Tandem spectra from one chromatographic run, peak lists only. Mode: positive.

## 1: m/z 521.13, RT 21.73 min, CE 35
195.14 8, 273.16 56
297.16 18, 315.15 36
339.20 12, 381.12 22
383.20 11, 441.13 3
467.16 3, 485.13 39
503.11 100, 504.13 12

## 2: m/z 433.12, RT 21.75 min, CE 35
271.12 100, 272.14 12

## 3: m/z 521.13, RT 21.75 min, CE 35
195.18 9, 273.22 50
297.22 12, 315.12 33
339.16 15, 381.14 23
383.26 7, 467.14 4
485.08 36, 503.07 100
504.18 13

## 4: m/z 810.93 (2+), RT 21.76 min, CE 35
665.87 8, 666.64 9
680.13 59, 681.06 12
722.66 18, 736.67 100
737.56 18, 788.15 16
793.18 7, 1065.50 8
1164.64 15, 1165.59 12
1221.62 7, 1222.64 7

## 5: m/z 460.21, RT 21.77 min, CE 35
313.28 100, 314.28 15
442.27 5

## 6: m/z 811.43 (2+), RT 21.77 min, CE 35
666.18 16, 680.09 56
681.09 9, 722.71 14
727.77 7, 736.68 100
737.63 23, 788.15 16
793.25 8, 1065.57 9
1164.64 16, 1165.65 10
1221.68 8, 1222.74 5

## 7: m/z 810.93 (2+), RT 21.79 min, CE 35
666.15 21, 679.86 38
680.58 40, 722.67 16
727.70 6, 736.68 100
737.64 23, 788.14 18
794.18 7, 1065.64 10
1164.67 22, 1165.61 13
1221.70 10, 1222.69 7

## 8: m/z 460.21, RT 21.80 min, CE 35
313.21 100, 314.20 15
442.16 5

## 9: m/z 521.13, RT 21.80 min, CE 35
195.12 4, 273.16 52
274.24 3, 297.15 14
315.15 34, 316.18 4
339.12 14, 381.18 17
383.18 7, 399.08 3
485.07 23, 503.08 100
504.19 15

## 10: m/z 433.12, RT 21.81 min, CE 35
271.14 100, 272.25 13

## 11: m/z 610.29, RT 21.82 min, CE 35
195.22 14, 236.19 9
365.16 12, 366.40 5
368.34 11, 396.40 9
397.29 97, 398.32 26
436.31 13, 448.28 100
449.33 24, 450.30 4
577.31 26, 578.37 8

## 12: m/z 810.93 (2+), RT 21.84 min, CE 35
666.09 17, 679.90 45
680.64 35, 722.70 17
727.78 6, 736.66 100
737.56 22, 788.21 20
789.04 7, 793.50 11
1065.63 12, 1164.68 18
1165.65 14, 1221.62 8

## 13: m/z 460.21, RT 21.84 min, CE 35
313.20 100, 314.21 14
442.21 7

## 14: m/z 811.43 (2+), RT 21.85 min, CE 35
665.94 8, 666.58 10
679.86 27, 680.57 31
722.70 13, 736.64 100
737.67 21, 788.14 12
788.92 6, 793.22 7
1065.61 8, 1164.59 18
1165.66 9, 1221.67 8

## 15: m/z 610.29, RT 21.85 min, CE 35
174.21 4, 195.08 14
236.18 10, 365.23 15
368.30 13, 396.40 12
397.28 100, 398.30 27
436.27 14, 448.27 95
449.30 22, 577.34 26
578.45 9, 592.24 5

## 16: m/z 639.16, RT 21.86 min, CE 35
181.14 6, 207.07 100
219.22 3, 392.36 3
395.35 4, 397.25 3
415.03 14, 423.23 4
428.05 5, 440.93 7
607.28 10, 620.78 19

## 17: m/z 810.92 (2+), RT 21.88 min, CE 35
665.85 11, 666.56 19
680.13 95, 681.06 17
722.65 24, 736.41 100
737.16 86, 788.23 23
789.10 9, 1065.58 15
1164.66 25, 1165.64 14
1221.64 12, 1222.73 11

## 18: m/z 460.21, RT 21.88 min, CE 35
313.26 100, 314.37 14
331.21 4, 442.24 7

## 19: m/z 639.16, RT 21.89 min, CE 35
181.11 9, 207.16 100
209.08 4, 219.24 7
396.97 5, 415.00 9
423.26 10, 441.11 16
467.41 5, 578.83 4
602.83 3, 607.39 11
608.44 9, 621.15 49

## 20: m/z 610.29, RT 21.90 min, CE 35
195.13 16, 236.19 6
365.30 11, 366.38 3
368.36 9, 395.40 5
397.25 100, 398.36 21
436.29 10, 448.31 84
449.36 21, 450.40 3
577.34 20, 578.32 7

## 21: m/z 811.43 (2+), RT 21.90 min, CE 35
666.14 29, 680.12 96
681.10 19, 722.70 30
736.40 100, 737.14 88
738.08 12, 788.14 26
793.23 14, 1065.58 12
1066.58 11, 1164.64 31
1165.67 22, 1221.59 12

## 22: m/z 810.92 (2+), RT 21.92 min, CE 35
666.16 14, 680.12 60
681.05 15, 722.68 16
736.71 100, 737.63 14
788.28 17, 792.88 5
793.73 5, 1065.60 9
1164.67 21, 1165.69 10
1221.82 10, 1222.83 6

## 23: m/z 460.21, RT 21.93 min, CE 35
313.21 100, 314.22 14
331.05 5, 442.25 10

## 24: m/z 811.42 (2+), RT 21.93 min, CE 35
666.12 17, 680.12 63
681.15 13, 722.62 16
727.95 8, 736.64 100
737.61 23, 788.13 19
793.32 6, 1065.56 9
1066.65 6, 1164.58 20
1165.59 13, 1221.68 7

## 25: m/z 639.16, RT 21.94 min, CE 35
181.13 6, 203.32 5
207.18 100, 219.37 9
237.16 3, 274.35 4
372.22 3, 414.82 11
415.43 6, 440.97 12
591.31 6, 607.36 12
613.28 4, 621.06 41

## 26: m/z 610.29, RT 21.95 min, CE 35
195.13 17, 236.23 10
365.22 13, 366.31 5
368.28 11, 396.63 10
397.31 98, 398.28 28
399.40 4, 436.25 13
448.31 100, 449.25 27
577.35 25, 578.37 8

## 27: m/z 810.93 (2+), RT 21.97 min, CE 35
665.94 21, 666.67 18
679.87 56, 680.48 42
722.43 14, 723.19 14
736.45 92, 737.05 100
787.93 15, 788.65 20
793.29 14, 1164.69 28
1165.64 16, 1221.71 14

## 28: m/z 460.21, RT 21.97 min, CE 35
313.29 100, 314.30 15
331.23 5, 442.24 11

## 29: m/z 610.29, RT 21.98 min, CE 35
195.15 19, 236.27 6
365.27 13, 366.32 4
368.30 10, 396.50 11
397.31 100, 398.31 25
399.44 5, 436.19 17
448.31 94, 449.29 23
577.29 23, 578.39 9

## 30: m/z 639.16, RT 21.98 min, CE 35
181.14 14, 203.34 12
207.11 100, 219.24 38
383.11 13, 391.44 6
396.88 16, 413.26 12
415.13 25, 466.32 6
480.85 7, 607.49 33
608.30 8, 620.98 59

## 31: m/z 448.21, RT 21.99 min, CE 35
287.18 5, 301.28 100
302.36 13, 319.15 8

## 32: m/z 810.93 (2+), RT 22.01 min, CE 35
666.15 18, 680.10 60
681.10 12, 722.40 11
723.13 12, 736.65 100
737.60 16, 788.04 17
788.95 8, 994.36 6
1065.54 9, 1164.61 17
1165.54 13, 1221.74 8

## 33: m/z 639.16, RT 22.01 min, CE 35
181.14 8, 192.23 5
207.20 100, 219.19 9
236.85 6, 243.47 4
415.07 17, 425.47 10
585.14 3, 601.57 4
602.79 3, 607.32 13
608.45 4, 620.94 44

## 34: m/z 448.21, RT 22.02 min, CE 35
287.15 4, 301.22 100
302.31 13, 319.16 8

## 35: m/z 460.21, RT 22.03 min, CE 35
313.21 100, 314.23 15
331.13 5, 442.21 9

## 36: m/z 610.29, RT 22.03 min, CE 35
195.11 14, 236.14 9
365.25 15, 366.23 4
368.12 12, 396.56 11
397.28 100, 398.27 24
436.28 13, 448.25 88
449.27 22, 577.36 24
578.36 9, 591.32 4

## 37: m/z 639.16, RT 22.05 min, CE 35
181.10 17, 207.23 100
397.25 8, 415.05 19
427.30 3, 440.98 8
607.37 16, 621.09 52

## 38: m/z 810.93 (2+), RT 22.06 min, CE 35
665.86 19, 666.62 20
679.94 64, 680.64 50
722.68 28, 736.37 100
737.13 94, 738.18 10
788.15 25, 793.26 12
1065.61 13, 1164.69 32
1165.64 20, 1221.64 14

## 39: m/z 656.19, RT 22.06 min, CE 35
207.11 100, 219.28 47
236.28 8, 333.25 6
347.41 7, 411.62 10
414.87 38, 436.02 6
437.19 6, 445.27 12
581.65 7, 608.52 15
620.97 81, 638.15 28

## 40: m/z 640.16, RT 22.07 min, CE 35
181.12 12, 207.20 100
208.16 6, 397.16 8
414.97 35, 441.14 7
607.43 5, 613.44 4
620.99 76, 622.07 17
623.42 6

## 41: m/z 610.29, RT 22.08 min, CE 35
195.16 17, 236.12 8
365.27 13, 366.34 5
368.34 9, 395.50 4
397.18 100, 398.29 27
436.18 12, 448.25 100
449.26 29, 450.38 4
577.37 25, 578.38 11

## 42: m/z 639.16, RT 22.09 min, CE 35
181.20 7, 207.12 100
397.38 4, 414.97 25
441.10 5, 607.39 10
620.91 63

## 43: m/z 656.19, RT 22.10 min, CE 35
207.23 100, 219.29 30
237.38 11, 397.17 14
415.10 60, 441.25 20
483.37 11, 540.41 8
558.58 19, 609.49 28
620.46 37, 621.10 74
637.77 29, 638.68 15

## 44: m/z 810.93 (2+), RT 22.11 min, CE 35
666.14 26, 679.92 57
680.56 57, 722.74 24
728.16 11, 736.41 83
737.11 100, 788.16 26
793.41 10, 1065.52 14
1066.66 9, 1164.61 33
1165.57 18, 1221.64 13

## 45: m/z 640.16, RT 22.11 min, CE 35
181.06 7, 207.17 100
208.09 9, 397.14 8
414.95 26, 416.14 4
423.25 6, 441.12 11
579.40 3, 607.36 14
613.37 4, 620.95 70
621.81 11, 623.17 18

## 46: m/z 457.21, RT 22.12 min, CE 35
133.25 8, 191.25 53
209.09 17, 403.06 4
421.01 29, 439.05 100

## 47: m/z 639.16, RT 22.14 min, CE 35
181.26 9, 207.19 100
217.19 3, 397.09 8
414.90 20, 440.97 6
607.28 11, 608.54 4
613.41 4, 620.95 69

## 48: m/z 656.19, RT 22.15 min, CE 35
207.14 81, 219.22 38
312.37 18, 397.23 22
414.99 62, 441.30 12
553.40 9, 609.38 16
618.80 11, 620.19 36
620.97 100, 624.28 10
628.14 9, 637.59 14

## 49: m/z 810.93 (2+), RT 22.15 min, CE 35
666.16 21, 679.84 36
680.57 31, 722.66 13
736.66 100, 737.57 21
787.95 7, 788.59 8
793.19 9, 1065.63 10
1164.63 14, 1165.63 12
1166.69 6, 1221.71 9

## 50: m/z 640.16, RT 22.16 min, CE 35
181.24 7, 207.11 100
208.29 9, 397.26 7
415.04 21, 441.15 10
607.47 5, 613.48 5
620.98 56, 622.09 16
623.48 6

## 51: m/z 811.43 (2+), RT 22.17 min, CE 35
666.20 14, 680.13 48
681.18 12, 722.64 15
727.76 7, 736.66 100
737.57 14, 788.20 15
793.29 7, 1065.60 9
1164.65 17, 1165.61 12
1221.69 5, 1222.70 6

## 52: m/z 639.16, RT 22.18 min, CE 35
181.09 9, 207.14 100
397.12 5, 414.52 4
415.25 27, 440.95 7
604.43 3, 607.52 12
608.32 4, 620.39 14
621.11 52, 628.46 3

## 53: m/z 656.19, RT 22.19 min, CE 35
207.20 100, 219.37 19
355.18 26, 356.08 20
415.07 54, 541.59 21
605.35 15, 608.94 25
620.26 33, 620.98 90
624.05 18, 636.54 25
637.48 19, 638.52 16

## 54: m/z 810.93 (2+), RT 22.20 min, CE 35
666.15 24, 680.15 100
681.21 16, 722.41 11
723.18 18, 736.44 100
737.15 73, 788.22 30
793.31 12, 794.19 9
1065.57 16, 1164.59 31
1165.63 20, 1221.64 16

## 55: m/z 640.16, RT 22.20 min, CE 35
181.23 5, 206.58 4
207.19 100, 208.27 8
397.26 4, 415.03 12
423.32 4, 441.14 6
607.39 12, 608.38 6
613.22 9, 621.00 44
622.17 11, 623.27 24

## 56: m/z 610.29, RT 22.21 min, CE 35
195.13 18, 236.20 5
365.28 12, 366.29 5
368.14 11, 396.62 11
397.31 100, 398.31 27
436.23 15, 448.32 98
449.29 28, 577.29 28
578.36 8, 592.42 5

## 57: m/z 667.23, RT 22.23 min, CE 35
217.42 12, 265.48 14
330.33 16, 401.24 32
418.98 13, 527.23 18
539.42 39, 613.08 39
631.09 34, 632.18 16
635.42 18, 647.15 44
648.31 100, 649.36 49

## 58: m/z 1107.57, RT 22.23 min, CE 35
421.34 37, 423.12 9
439.35 62, 457.35 43
553.61 11, 571.18 9
579.45 20, 597.45 37
615.45 100, 632.88 21
666.56 9, 841.45 21
980.28 11, 981.19 17

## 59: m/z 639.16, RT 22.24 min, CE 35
207.19 100, 216.52 15
354.61 5, 376.09 11
394.68 10, 415.05 14
428.85 5, 454.08 5
508.66 5, 560.60 6
607.43 34, 608.05 6
614.91 12, 621.04 65

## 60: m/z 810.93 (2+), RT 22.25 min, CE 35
666.16 31, 679.86 58
680.57 51, 722.66 23
736.36 92, 737.07 100
788.20 24, 793.22 11
1065.56 12, 1066.59 10
1164.57 30, 1165.64 20
1221.73 15, 1222.64 9

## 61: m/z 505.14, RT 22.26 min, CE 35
255.16 6, 256.49 4
257.12 100, 258.11 12
385.00 4

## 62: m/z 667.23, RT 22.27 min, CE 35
265.21 21, 330.25 34
369.37 17, 401.20 70
417.26 27, 418.38 20
461.04 26, 539.29 22
587.15 23, 613.18 37
631.19 92, 647.19 100
648.26 68, 649.13 72

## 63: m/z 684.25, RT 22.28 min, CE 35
205.07 21, 217.26 8
235.03 10, 265.10 55
330.19 9, 351.30 7
383.32 22, 385.22 9
401.16 100, 418.33 6
418.98 27, 613.07 9
631.24 7, 649.24 12

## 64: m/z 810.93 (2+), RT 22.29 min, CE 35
665.94 14, 666.61 11
680.16 100, 681.11 20
722.70 32, 736.40 90
737.09 95, 738.13 15
788.13 29, 793.35 19
1065.60 18, 1164.59 35
1165.53 17, 1221.70 18

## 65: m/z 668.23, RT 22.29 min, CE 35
330.30 26, 351.18 20
369.10 36, 401.08 42
418.89 55, 527.11 32
539.32 23, 587.06 30
613.07 42, 614.20 21
631.07 53, 648.44 44
649.23 100, 650.39 23

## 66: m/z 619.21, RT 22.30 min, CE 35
175.09 10, 193.23 25
201.21 14, 289.16 4
321.24 6, 341.20 12
353.24 78, 354.42 15
355.29 100, 356.43 4
371.14 5, 571.38 7
589.33 7, 601.35 3

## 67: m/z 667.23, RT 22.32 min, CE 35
330.21 12, 401.21 59
417.32 13, 418.44 11
461.37 15, 527.12 17
587.12 19, 613.19 20
615.19 13, 616.31 16
630.90 80, 647.10 40
648.51 100, 649.37 33

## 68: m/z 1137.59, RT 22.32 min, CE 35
381.25 10, 421.52 34
439.36 30, 457.28 67
579.38 7, 597.38 17
615.35 100, 618.65 5
633.48 9, 777.20 6
795.18 8, 975.23 13
1081.68 60, 1121.68 22

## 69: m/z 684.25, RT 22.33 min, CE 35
205.12 17, 217.21 10
235.02 10, 265.00 72
330.16 7, 369.26 9
383.20 30, 385.36 7
401.13 100, 418.18 9
418.96 37, 613.17 10
631.19 9, 649.18 20

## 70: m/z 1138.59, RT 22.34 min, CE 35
421.44 38, 439.32 61
440.45 16, 457.31 95
458.36 15, 597.34 28
615.31 100, 616.29 31
619.06 14, 975.12 23
1081.70 84, 1082.72 25
1121.69 37, 1122.76 15

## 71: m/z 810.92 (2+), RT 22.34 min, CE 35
666.15 18, 680.12 61
681.13 11, 722.77 14
736.66 100, 737.60 16
788.22 21, 792.99 6
1065.48 8, 1066.52 6
1164.61 21, 1165.67 12
1221.77 8, 1222.68 6

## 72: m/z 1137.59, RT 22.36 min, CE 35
421.53 18, 439.37 49
457.38 61, 579.37 16
597.31 32, 615.35 89
633.13 10, 777.36 6
794.70 21, 975.23 16
1010.30 7, 1053.79 4
1081.75 100, 1121.75 32

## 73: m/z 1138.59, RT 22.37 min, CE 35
421.42 26, 439.30 35
440.39 8, 457.30 67
458.30 15, 597.37 17
615.28 100, 616.39 12
633.17 10, 975.12 8
1081.71 88, 1082.65 27
1121.78 29, 1122.77 10

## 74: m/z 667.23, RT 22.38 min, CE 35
315.35 33, 330.17 39
339.02 32, 401.12 43
479.89 22, 485.03 36
510.17 24, 527.26 27
535.25 61, 613.23 56
616.18 51, 632.77 25
647.04 73, 649.03 100

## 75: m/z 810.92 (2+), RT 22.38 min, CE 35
666.15 15, 680.11 55
681.09 10, 722.45 11
723.26 12, 727.71 6
736.63 100, 737.56 19
787.93 9, 788.65 7
1065.58 10, 1164.61 17
1165.60 11, 1221.67 7

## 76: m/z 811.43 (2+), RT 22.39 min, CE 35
666.07 21, 680.09 53
681.07 10, 722.49 9
723.32 9, 727.98 8
736.67 100, 737.53 21
788.15 14, 793.39 6
1065.59 7, 1164.67 17
1165.68 8, 1221.61 8

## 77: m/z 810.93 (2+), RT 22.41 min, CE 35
666.16 16, 679.88 39
680.54 35, 681.47 5
722.67 16, 736.67 100
737.64 14, 788.13 14
793.29 7, 1065.60 7
1066.54 5, 1164.71 18
1165.73 8, 1221.70 9

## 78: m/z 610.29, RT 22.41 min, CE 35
195.21 14, 236.26 7
365.30 10, 366.40 5
368.38 9, 397.23 98
398.32 27, 436.27 10
437.27 4, 448.28 100
449.29 22, 577.39 27
578.42 7, 591.16 4

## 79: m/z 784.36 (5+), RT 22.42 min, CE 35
764.78 7, 765.59 5
919.26 7, 943.61 10
944.27 14, 951.83 4
952.73 6, 956.12 100
957.37 4

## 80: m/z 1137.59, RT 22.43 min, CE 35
421.35 6, 439.30 5
457.49 8, 579.43 3
597.37 5, 615.34 9
616.37 4, 975.24 4
1010.50 6, 1081.78 100
1096.01 4, 1104.42 3
1121.21 12, 1121.89 41

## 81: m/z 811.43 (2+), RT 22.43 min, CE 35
666.02 12, 680.09 57
681.03 10, 722.40 9
723.22 9, 728.15 7
736.66 100, 737.63 21
787.93 13, 788.67 13
1065.54 7, 1164.63 19
1165.57 10, 1221.76 6

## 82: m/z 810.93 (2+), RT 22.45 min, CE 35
665.95 11, 666.69 8
680.13 59, 680.96 10
722.70 17, 736.64 100
737.64 23, 788.14 14
788.88 6, 793.23 8
1065.56 9, 1164.62 19
1165.66 16, 1221.62 9

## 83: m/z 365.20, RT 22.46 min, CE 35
301.15 32, 319.16 30
329.01 100, 330.02 6
347.13 16

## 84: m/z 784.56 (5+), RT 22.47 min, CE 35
764.88 5, 918.80 3
937.95 3, 943.78 15
944.54 9, 948.88 8
951.49 7, 952.54 6
955.45 12, 956.26 100

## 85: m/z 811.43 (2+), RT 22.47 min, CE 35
666.17 30, 680.14 96
681.13 20, 722.65 24
736.48 100, 737.15 92
738.13 12, 788.18 23
793.34 11, 794.21 11
1065.54 10, 1164.60 34
1165.63 18, 1221.58 12

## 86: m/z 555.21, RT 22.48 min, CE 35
225.06 52, 243.17 16
310.31 26, 426.34 36
472.68 19, 489.82 30
494.37 17, 502.85 100
516.82 19, 521.17 35
537.08 70, 538.21 22
540.43 22, 542.33 36

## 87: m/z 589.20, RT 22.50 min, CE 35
175.12 26, 201.18 8
291.31 14, 311.19 9
323.20 71, 324.41 9
325.24 100, 326.29 8
341.20 4, 523.09 5
541.26 6, 553.19 3
559.16 10, 571.17 5

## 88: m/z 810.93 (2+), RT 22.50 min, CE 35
666.11 17, 680.10 60
681.19 11, 722.78 20
736.66 100, 737.62 22
787.96 10, 788.60 10
793.61 8, 1065.56 11
1164.69 19, 1165.69 12
1221.70 9, 1222.70 7

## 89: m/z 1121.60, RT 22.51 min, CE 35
421.32 10, 439.43 14
457.19 27, 597.55 7
615.34 22, 665.51 7
863.69 9, 975.25 22
980.81 19, 994.58 7
1065.70 100, 1102.37 17
1103.61 10, 1105.84 36

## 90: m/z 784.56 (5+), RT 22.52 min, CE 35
765.11 8, 919.38 5
938.03 3, 943.59 4
944.28 17, 948.64 3
951.50 4, 952.15 5
955.43 4, 956.20 100

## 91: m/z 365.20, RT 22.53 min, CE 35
301.17 30, 302.25 4
319.20 37, 329.04 100
330.08 8, 347.11 15

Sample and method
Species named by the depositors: Glycine max
Instrument: LTQ-FT (Thermo Fisher Scientific)
Run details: cultivar: Kamogawashichiri; organism: Glycine max; tissue: green seed
Project: Comparison of seed metabolites among soybean varieties
